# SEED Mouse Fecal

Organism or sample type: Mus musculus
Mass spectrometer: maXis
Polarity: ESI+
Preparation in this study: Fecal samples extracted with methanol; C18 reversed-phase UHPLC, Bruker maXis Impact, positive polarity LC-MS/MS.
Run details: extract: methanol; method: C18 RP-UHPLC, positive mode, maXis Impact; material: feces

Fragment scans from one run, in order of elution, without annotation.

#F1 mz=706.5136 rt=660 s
706.849 66
706.514 100
706.179 87
705.842 1
705.507 1

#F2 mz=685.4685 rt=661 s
685.467 100
683.638 1
652.961 1
652.709 1
123.046 1

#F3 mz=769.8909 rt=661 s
769.890 100
767.038 1
766.789 1
766.535 1
766.286 2
755.779 1
755.530 1
755.279 2
755.029 1
733.516 1
733.263 1
721.856 1
721.524 2
721.190 3
720.854 2
706.848 1
706.510 1
706.180 1
226.960 1

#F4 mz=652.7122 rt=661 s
652.711 100
649.520 1
649.459 2
649.203 1
381.203 1
351.190 1
329.171 2
313.179 1
309.181 1
295.165 1
293.151 1
255.132 1
253.119 1
237.119 2
226.958 1
223.104 1
221.123 1
211.101 1
209.085 2
197.086 2
195.108 2
193.091 1
181.091 2
179.078 1
177.096 1
158.968 1
137.063 2
123.048 4

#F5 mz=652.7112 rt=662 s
652.711 100
649.483 1
649.450 1
649.210 1
351.203 1
349.212 1
345.172 1
329.172 2
313.177 1
309.183 1
295.164 2
293.146 1
267.127 1
255.131 1
253.153 1
253.113 1
237.119 1
235.146 1
235.104 1
223.107 1
209.085 1
197.089 2
195.108 1
193.091 1
181.090 2
179.077 1
137.063 1
123.046 2

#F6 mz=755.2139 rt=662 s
755.214 100
752.548 1
744.018 1
736.535 1
736.196 1
735.867 2
735.532 1
722.508 1
722.258 1
707.518 1
707.182 3
706.848 10
706.514 10
706.178 6
197.087 1
181.092 1
123.047 1

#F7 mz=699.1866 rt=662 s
697.491 26
697.240 47
696.988 77
696.739 100
696.490 72
686.236 14
685.983 15
685.732 19
685.482 19
663.713 14
554.896 13
554.394 20
525.872 15
525.375 28
505.357 17
496.851 29
496.352 41
467.833 31
467.327 54
448.315 13
447.311 23
438.808 23
438.307 53
409.786 19
409.284 49
389.269 25
380.262 39
351.238 22

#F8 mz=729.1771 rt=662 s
727.653 2
726.860 1
726.533 4
726.197 6
725.863 9
725.526 5
712.006 1
711.752 1
711.503 3
711.251 6
710.999 3
708.188 1
707.851 5
707.517 13
707.181 30
706.848 63
706.513 100
706.179 85
688.480 1
687.473 6
686.469 22
685.466 43
123.048 1

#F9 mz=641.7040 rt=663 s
641.704 100
639.428 2
639.358 2
638.452 2
627.441 2
369.203 2
351.193 1
341.173 1
329.170 3
325.176 1
311.156 1
295.162 2
271.128 1
255.134 1
237.119 1
223.103 1
221.125 2
211.102 1
209.085 2
207.107 2
197.087 2
195.107 2
193.091 2
181.090 2
179.073 1
165.059 1
137.062 3
123.048 5

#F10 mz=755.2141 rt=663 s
755.214 100
735.869 1
735.530 1
722.506 1
722.256 1
722.009 1
707.514 1
707.183 2
706.847 6
706.513 7
706.180 4

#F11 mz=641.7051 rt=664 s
641.705 100
639.434 2
638.201 1
630.452 1
343.184 1
341.169 1
329.169 1
325.173 1
313.175 1
311.164 1
309.180 1
307.167 1
295.169 1
283.126 1
267.131 2
255.131 2
253.118 1
251.135 1
237.118 3
226.964 1
211.104 2
209.087 1
197.087 2
195.106 2
181.092 4
179.113 1
179.077 2
123.047 4

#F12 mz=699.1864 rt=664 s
697.672 24
697.489 25
697.242 61
696.990 82
696.742 100
696.489 65
685.732 26
663.968 26
554.395 26
525.875 23
525.372 51
505.355 28
496.851 30
496.350 56
467.830 44
467.329 74
447.313 33
438.808 29
438.306 66
429.303 21
409.786 29
409.283 66
389.267 35
380.261 54
351.239 24
313.211 19
175.141 20
117.096 20

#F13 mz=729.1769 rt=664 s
727.654 2
727.536 2
727.200 2
726.866 5
726.531 12
726.196 23
725.861 28
725.527 18
712.004 2
711.751 4
711.500 6
711.249 8
711.001 7
707.848 4
707.515 12
707.182 32
706.848 66
706.513 100
706.178 93
700.250 1
687.471 2
686.470 9
685.467 17
181.091 1
137.062 1
123.047 2

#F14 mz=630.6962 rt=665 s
630.696 100
629.133 2
627.589 3
627.553 2
627.434 2
385.200 2
341.171 2
329.171 8
325.170 2
323.162 3
313.175 3
311.158 3
295.165 3
269.147 2
255.131 5
253.150 2
253.114 3
237.120 4
226.961 5
209.086 3
197.087 4
195.107 3
193.088 2
181.089 3
179.076 3
158.969 2
137.064 3
123.047 8

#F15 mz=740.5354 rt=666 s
740.536 100
738.533 1
737.534 1
723.249 1
723.009 1
722.758 3
722.506 5
722.256 7
722.006 5
721.855 1
721.522 2
721.187 3
720.851 4
711.501 1
711.246 1
700.738 1
700.238 1
699.991 1
255.131 1
226.961 1
209.088 1
197.087 1
193.090 1
181.091 1
123.046 1

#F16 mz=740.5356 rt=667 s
740.536 100
738.534 1
737.532 1
723.004 1
722.758 3
722.505 4
722.258 5
722.004 3
721.852 1
721.518 1
721.187 2
720.854 1
711.505 1
711.250 1
710.998 1
700.498 1
700.236 1
699.993 1
255.131 1
237.118 1
197.088 1
181.091 1
137.064 1
123.046 1

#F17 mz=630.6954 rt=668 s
630.694 100
628.780 2
627.549 2
341.170 2
329.170 6
325.174 3
313.171 3
311.160 2
295.163 2
267.129 2
255.130 3
253.149 2
253.115 2
251.131 2
239.132 2
237.120 2
226.960 4
221.122 2
211.103 2
209.086 2
197.086 2
195.108 4
193.092 2
181.091 5
179.074 2
137.063 5
123.047 9
121.067 2

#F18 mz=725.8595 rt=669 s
725.860 100
723.506 1
723.259 1
723.008 2
722.760 5
722.507 7
722.256 6
722.001 1
711.999 1
711.751 2
711.499 3
711.248 4
710.997 3
707.519 1
707.177 2
706.847 6
706.511 10
706.177 10
689.483 1
689.231 1
688.984 1
686.470 2
685.466 4
181.090 1

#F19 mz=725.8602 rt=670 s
725.859 100
723.254 1
723.007 1
722.756 3
722.509 4
722.257 3
722.006 1
711.749 1
711.499 2
711.247 3
710.996 1
707.518 1
707.182 1
706.847 2
706.511 4
706.178 5
689.486 1
689.236 1
688.983 1
686.467 1
685.467 2
123.047 1

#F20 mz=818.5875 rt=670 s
818.589 100
803.577 1
781.048 1
780.792 1
770.227 1
769.889 2
769.555 2
181.093 1

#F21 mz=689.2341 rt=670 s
689.234 100
687.603 3
687.480 6
687.388 2
687.158 3
686.824 4
686.470 15
685.987 2
685.733 3
685.465 4
678.232 2
677.979 4
675.229 2
674.721 2
652.959 2
652.710 2
387.214 1
369.198 2
329.170 3
255.130 3
237.121 3
226.960 3
197.088 2
193.092 2
181.091 2
158.971 2
137.063 2
123.046 3

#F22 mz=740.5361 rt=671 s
740.535 100
737.528 1
737.268 1
737.018 1
722.503 1
722.255 1
722.007 1

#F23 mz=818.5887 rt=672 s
818.589 100
780.795 1
769.888 1
123.046 1

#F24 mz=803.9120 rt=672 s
803.912 100
755.879 1
755.547 1
755.213 3
754.877 2
740.539 1
726.194 1
725.860 1
725.524 1
255.134 1
226.961 1
197.086 1
195.105 1
123.047 1

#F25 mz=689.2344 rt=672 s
689.234 100
687.613 2
687.481 4
687.382 2
687.167 3
686.828 2
686.606 1
686.468 13
685.738 2
685.466 5
677.972 3
674.968 1
385.199 1
381.206 2
369.203 1
329.172 5
313.176 2
255.131 2
251.135 1
237.115 2
226.960 2
209.086 2
197.087 2
195.108 3
181.092 3
179.075 2
137.064 2
123.046 4

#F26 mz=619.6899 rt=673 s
619.688 100
617.467 3
617.398 2
558.040 7
541.030 3
540.027 14
478.011 5
476.016 4
456.009 3
415.992 2
393.981 2
369.206 2
345.166 2
330.175 2
329.171 6
313.171 2
255.129 4
223.100 3
211.104 2
209.086 4
197.087 4
195.108 3
193.091 3
183.071 2
181.089 4
179.075 3
137.063 3
123.046 6

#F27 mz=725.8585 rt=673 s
725.859 100
722.755 1
722.506 1
722.255 1
711.501 1
711.248 1
685.463 1

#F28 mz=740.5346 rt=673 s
740.535 100
737.525 1
737.270 1
737.015 1
736.767 1
725.524 1
722.503 1
722.255 1
722.003 1

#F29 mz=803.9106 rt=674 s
803.911 100
755.549 1
755.208 1
754.879 1
725.860 1
725.521 1
123.047 1

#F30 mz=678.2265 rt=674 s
678.226 100
675.479 1
675.372 1
674.971 2
666.965 3
663.974 1
663.468 2
641.450 1
397.196 1
369.203 1
329.170 2
323.159 1
255.130 2
237.119 1
226.959 1
221.120 1
211.104 1
209.086 2
207.109 1
200.960 4
197.085 3
195.107 1
193.088 2
183.070 1
181.090 1
177.096 1
137.064 2
123.047 4
